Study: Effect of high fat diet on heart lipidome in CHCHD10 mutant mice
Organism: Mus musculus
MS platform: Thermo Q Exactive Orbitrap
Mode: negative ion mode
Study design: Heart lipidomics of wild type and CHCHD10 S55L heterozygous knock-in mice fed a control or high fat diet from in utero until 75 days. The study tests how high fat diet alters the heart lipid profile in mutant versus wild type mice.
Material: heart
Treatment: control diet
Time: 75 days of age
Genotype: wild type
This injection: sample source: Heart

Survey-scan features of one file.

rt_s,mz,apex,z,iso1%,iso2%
1293,752.5510,2.6e5,1,52,-
1293,782.6077,1.8e5,1,58,-
1293,755.4071,1.1e5,1,51,29
1293,644.5962,1.0e5,-,-,-
1293,739.5730,5.7e4,-,-,-
1293,757.6246,5.6e4,-,-,-
1293,769.4623,5.2e4,-,-,-
1293,407.1877,5.2e4,-,-,-
1293,727.4621,5.0e4,1,60,-
1294,1465.9691,5.0e5,1,36,-
1294,759.5970,9.3e4,-,-,-
1294,753.4097,9.2e4,1,52,-
1294,738.4927,5.7e4,-,-,-
1294,1000.7361,5.5e4,-,-,-
1294,733.4957,5.3e4,1,57,-
1294,892.5669,5.2e4,-,-,-
1294,905.6614,5.1e4,1,69,-
1294,932.7760,4.5e4,-,-,-
1295,888.6709,3.5e5,1,54,15
1295,824.5807,1.3e5,1,48,-
1295,841.5698,1.3e5,1,45,-
1295,254.0648,7.4e4,-,-,-
1295,1026.7535,7.3e4,-,-,-
1295,956.6596,5.3e4,1,42,-
1295,670.5996,5.3e4,1,53,-
1296,885.7071,2.4e5,1,57,18
1296,1217.7982,1.1e5,1,77,30
1296,798.5637,1.1e5,1,61,-
1296,815.5540,9.6e4,1,40,-
1296,743.4476,8.5e4,1,57,76
1296,763.5079,7.9e4,1,46,-
1296,622.5787,5.2e4,-,-,-
1296,781.4235,4.8e4,-,-,-
1297,618.5809,2.4e5,1,51,-
1297,848.6949,1.4e5,-,-,-
1297,938.6863,1.3e5,1,87,-
1297,805.6695,9.1e4,-,-,-
1298,874.6999,1.5e5,1,57,-
1298,623.5749,9.9e4,1,43,-
1298,720.3713,6.7e4,-,-,-
1300,842.6738,4.4e5,1,58,21
1300,686.5772,1.5e5,1,50,-
1300,1033.7478,1.3e5,1,65,-
1300,1002.6286,7.7e4,1,58,-
1300,891.6855,7.1e4,1,42,-
1300,703.5662,7.1e4,1,51,-
1300,894.6222,6.0e4,1,44,-
1300,1139.8768,5.9e4,-,-,-
1300,1057.6361,5.3e4,1,91,-
1300,1019.6181,5.2e4,-,-,-
1301,1007.7333,4.1e5,1,63,27
1301,799.6643,4.0e5,1,54,17
1301,917.6508,3.1e5,1,58,44
1301,961.6595,3.0e5,-,-,-
1301,1012.6571,2.8e5,1,52,15
1301,934.6406,1.9e5,1,48,51
1301,1000.7723,1.4e5,1,67,26
1301,1080.6433,1.2e5,1,37,-
1301,985.6379,1.2e5,1,58,39
1301,989.6512,1.2e5,1,50,-
1301,911.6610,1.1e5,1,58,-
1301,1011.6395,8.5e4,-,-,-
1301,973.6727,6.5e4,1,71,-
1301,214.9258,6.1e4,-,-,-
1301,910.6621,5.7e4,-,-,-
1301,1028.6302,4.5e4,-,-,-
1302,749.5888,3.9e5,1,58,14
1302,758.6082,3.6e5,1,54,14
1302,943.6530,1.5e5,-,-,-
1302,1063.6557,1.5e5,1,65,20
1302,1046.6329,9.5e4,1,61,24
1302,1004.6195,8.8e4,1,69,-
1302,1029.6472,8.1e4,1,59,-
1302,1068.7576,5.1e4,1,53,-
1302,907.6227,5.0e4,-,-,-
1302,860.6264,4.5e4,-,-,-
1303,832.6080,6.2e4,-,-,-
1303,1053.6263,5.7e4,1,46,-
1303,740.6437,5.3e4,-,-,-
1303,1079.6284,4.6e4,-,-,-
1304,962.6628,1.5e5,1,34,-
1304,1125.8633,4.5e4,1,71,-
1306,914.6886,2.0e5,1,60,23
1306,1052.7701,1.0e5,1,66,24
1307,807.4255,5.1e4,-,-,-
1308,872.6848,6.5e4,-,-,-
1309,727.6221,3.0e5,1,44,13
1309,710.6322,2.8e5,1,47,14
1309,1057.7499,2.5e5,1,65,30
1309,826.6351,1.8e5,1,52,11
1309,700.6028,1.0e5,-,-,-
1312,640.5898,2.2e5,1,50,-
1312,657.5808,2.1e5,1,41,-
1312,765.6258,6.5e4,1,39,-
1312,784.6225,5.7e4,1,48,-
1313,850.6342,3.8e5,1,54,15
1313,800.6193,3.5e5,1,52,15
1313,701.6060,2.1e5,1,49,13
1313,771.6402,1.1e5,1,47,-
1313,868.6078,4.8e4,1,47,-
